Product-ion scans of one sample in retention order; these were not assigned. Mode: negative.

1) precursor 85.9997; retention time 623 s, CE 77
ProductMz|relative abundance
40.0068|0.627
44.9244|0.420
86.0003|1.000

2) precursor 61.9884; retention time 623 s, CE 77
ProductMz|relative abundance
45.9935|0.075
61.9885|1.000

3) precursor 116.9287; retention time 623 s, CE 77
ProductMz|relative abundance
67.7828|0.074
73.0299|0.217
78.1537|0.078
90.4260|0.076
99.9257|0.362
116.9288|1.000

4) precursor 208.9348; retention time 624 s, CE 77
ProductMz|relative abundance
47.1619|0.894
79.7517|0.936
107.6528|0.896
116.7459|1.000
158.1513|0.944

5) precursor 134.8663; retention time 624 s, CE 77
ProductMz|relative abundance
85.0534|0.041
99.9264|0.107
134.8656|1.000

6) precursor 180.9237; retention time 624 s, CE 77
ProductMz|relative abundance
44.5180|0.680
50.6631|0.734
83.0253|1.000
136.1181|0.722

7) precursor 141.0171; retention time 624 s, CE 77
ProductMz|relative abundance
59.0139|1.000

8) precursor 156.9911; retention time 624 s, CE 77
ProductMz|relative abundance
41.6750|0.044
59.0139|1.000
99.7993|0.050

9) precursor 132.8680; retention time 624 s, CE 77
ProductMz|relative abundance
41.0020|0.045
50.9740|0.050
82.1145|0.041
125.9257|0.048
132.8681|1.000

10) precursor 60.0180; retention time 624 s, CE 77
ProductMz|relative abundance
60.0173|1.000

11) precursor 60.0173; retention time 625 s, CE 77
ProductMz|relative abundance
59.0140|0.005
60.0173|1.000

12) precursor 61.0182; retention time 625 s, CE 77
ProductMz|relative abundance
43.9549|0.005
61.0182|1.000

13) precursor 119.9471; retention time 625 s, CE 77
ProductMz|relative abundance
60.3840|0.069
61.9884|1.000
76.7063|0.075
99.5025|0.084
106.9258|0.078

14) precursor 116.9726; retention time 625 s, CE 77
ProductMz|relative abundance
55.0865|0.215
73.0294|0.365
78.0731|0.239
99.9262|1.000

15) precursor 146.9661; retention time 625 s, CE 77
ProductMz|relative abundance
45.9935|0.033
61.9885|1.000

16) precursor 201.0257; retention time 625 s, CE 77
ProductMz|relative abundance
59.0139|1.000
72.9029|0.024
93.0613|0.020
157.0365|0.050
201.0261|0.049

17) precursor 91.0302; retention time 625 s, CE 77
ProductMz|relative abundance
50.0038|0.625
61.1983|0.626
67.8733|0.595
91.0301|1.000

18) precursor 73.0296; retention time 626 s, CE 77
ProductMz|relative abundance
41.7108|0.061
73.0297|1.000

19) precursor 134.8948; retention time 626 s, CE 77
ProductMz|relative abundance
77.8992|0.041
99.9261|0.125
123.0137|0.039
134.8948|1.000

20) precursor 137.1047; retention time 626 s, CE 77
ProductMz|relative abundance
45.0389|0.136
94.9808|0.222
137.1047|1.000

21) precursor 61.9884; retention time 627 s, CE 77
ProductMz|relative abundance
45.9935|0.062
61.9884|1.000

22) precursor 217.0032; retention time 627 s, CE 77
ProductMz|relative abundance
59.0139|1.000
151.9181|0.026
174.9926|0.286
217.0033|0.053

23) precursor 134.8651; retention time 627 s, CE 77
ProductMz|relative abundance
46.1228|0.039
70.5206|0.045
72.7856|0.040
99.9263|0.130
134.8656|1.000

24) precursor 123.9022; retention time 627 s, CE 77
ProductMz|relative abundance
40.1901|0.073
57.2624|0.067
77.2981|0.081
94.0297|0.081
123.9022|1.000

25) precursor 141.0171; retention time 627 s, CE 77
ProductMz|relative abundance
59.0139|1.000

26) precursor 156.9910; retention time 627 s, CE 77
ProductMz|relative abundance
53.6887|0.059
59.0139|1.000
70.2044|0.051
89.6169|0.051

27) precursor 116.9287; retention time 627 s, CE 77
ProductMz|relative abundance
41.6783|0.062
57.1208|0.055
73.0298|0.055
99.6581|0.066
99.9259|0.331
116.9288|1.000

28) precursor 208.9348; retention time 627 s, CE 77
ProductMz|relative abundance
49.9205|0.920
52.6681|0.886
63.6658|0.958
65.3708|0.873
71.0277|1.000
77.1760|0.901
111.1674|0.874

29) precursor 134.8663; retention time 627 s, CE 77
ProductMz|relative abundance
42.0542|0.044
99.9262|0.126
134.8658|1.000

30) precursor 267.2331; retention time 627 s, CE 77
ProductMz|relative abundance
59.9671|0.302
97.0903|0.293
244.8398|0.316
267.2345|1.000

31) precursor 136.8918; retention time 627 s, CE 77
ProductMz|relative abundance
46.9009|0.116
65.0146|0.123
101.0915|0.104
104.1290|0.108
136.8918|1.000

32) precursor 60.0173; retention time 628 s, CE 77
ProductMz|relative abundance
60.0173|1.000

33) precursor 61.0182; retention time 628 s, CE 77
ProductMz|relative abundance
61.0182|1.000

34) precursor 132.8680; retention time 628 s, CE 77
ProductMz|relative abundance
46.0346|0.041
123.0813|0.047
132.8681|1.000

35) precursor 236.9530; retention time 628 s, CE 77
ProductMz|relative abundance
64.1739|0.225
99.9263|0.328
116.9289|1.000
169.0384|0.237

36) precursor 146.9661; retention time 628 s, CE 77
ProductMz|relative abundance
45.9935|0.026
61.9884|1.000

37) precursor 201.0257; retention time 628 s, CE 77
ProductMz|relative abundance
59.0139|1.000
157.0360|0.066
201.0255|0.063

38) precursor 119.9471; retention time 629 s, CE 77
ProductMz|relative abundance
61.9884|1.000

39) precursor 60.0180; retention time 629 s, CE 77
ProductMz|relative abundance
60.0173|1.000

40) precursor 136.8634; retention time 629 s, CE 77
ProductMz|relative abundance
99.9260|0.171
136.8628|1.000

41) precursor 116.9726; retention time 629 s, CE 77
ProductMz|relative abundance
66.6925|0.148
73.0299|0.161
95.1719|0.134
99.9260|1.000

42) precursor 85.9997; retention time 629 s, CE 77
ProductMz|relative abundance
40.0067|0.630
41.2160|0.360
44.4746|0.357
53.1255|0.348
80.1468|0.342
86.0000|1.000

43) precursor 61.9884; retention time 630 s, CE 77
ProductMz|relative abundance
45.9935|0.061
61.9885|1.000

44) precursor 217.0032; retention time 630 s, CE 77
ProductMz|relative abundance
59.0139|1.000
81.5578|0.027
90.2384|0.024
174.9925|0.278
217.0038|0.073

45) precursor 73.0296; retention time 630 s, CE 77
ProductMz|relative abundance
69.9677|0.065
73.0297|1.000

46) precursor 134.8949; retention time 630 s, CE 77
ProductMz|relative abundance
99.9260|0.111
128.9505|0.034
134.8948|1.000

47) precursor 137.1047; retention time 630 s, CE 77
ProductMz|relative abundance
44.6597|0.217
77.6330|0.169
115.5142|0.173
137.1046|1.000

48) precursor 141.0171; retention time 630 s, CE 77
ProductMz|relative abundance
59.0139|1.000

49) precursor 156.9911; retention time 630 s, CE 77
ProductMz|relative abundance
59.0140|1.000
152.8228|0.064

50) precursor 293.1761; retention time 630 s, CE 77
ProductMz|relative abundance
52.9228|0.093
143.8932|0.101
192.1174|0.122
220.1469|0.611
221.1545|1.000
236.1060|0.803
247.7811|0.102
251.9465|0.114

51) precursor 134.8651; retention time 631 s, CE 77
ProductMz|relative abundance
91.8978|0.040
99.9258|0.243
134.8658|1.000

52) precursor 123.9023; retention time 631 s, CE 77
ProductMz|relative abundance
65.7620|0.080
121.1596|0.085
123.9024|1.000

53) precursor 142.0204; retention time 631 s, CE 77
ProductMz|relative abundance
44.7618|0.193
45.0131|0.177
59.0140|0.750
59.5584|0.203
60.0173|1.000
64.6727|0.188
66.4330|0.240
80.2491|0.199

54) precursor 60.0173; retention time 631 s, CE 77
ProductMz|relative abundance
60.0173|1.000

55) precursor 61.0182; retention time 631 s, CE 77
ProductMz|relative abundance
61.0182|1.000

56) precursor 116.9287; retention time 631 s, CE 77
ProductMz|relative abundance
64.0167|0.054
73.0299|0.101
99.9258|0.389
116.9286|1.000

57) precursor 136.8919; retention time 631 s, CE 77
ProductMz|relative abundance
99.9261|0.122
136.8922|1.000

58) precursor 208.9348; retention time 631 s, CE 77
ProductMz|relative abundance
51.1585|0.893
92.0229|1.000
97.4996|0.946
99.8377|0.951
114.3832|0.979

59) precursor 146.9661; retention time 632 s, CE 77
ProductMz|relative abundance
45.9936|0.036
61.9885|1.000

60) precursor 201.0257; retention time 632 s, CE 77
ProductMz|relative abundance
59.0139|1.000
119.9305|0.021
157.0364|0.063
201.0255|0.069

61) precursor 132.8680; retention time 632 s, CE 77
ProductMz|relative abundance
51.4931|0.042
58.2647|0.054
86.8778|0.044
132.8683|1.000

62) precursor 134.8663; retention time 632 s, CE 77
ProductMz|relative abundance
99.9260|0.213
113.4894|0.046
134.8656|1.000

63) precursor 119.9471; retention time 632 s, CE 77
ProductMz|relative abundance
42.6392|0.096
48.2693|0.092
61.9885|1.000
65.1915|0.087
82.6278|0.092

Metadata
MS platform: Thermo Orbitrap Exploris 240
Run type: blank
Sample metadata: material: Bacterial cells
Title: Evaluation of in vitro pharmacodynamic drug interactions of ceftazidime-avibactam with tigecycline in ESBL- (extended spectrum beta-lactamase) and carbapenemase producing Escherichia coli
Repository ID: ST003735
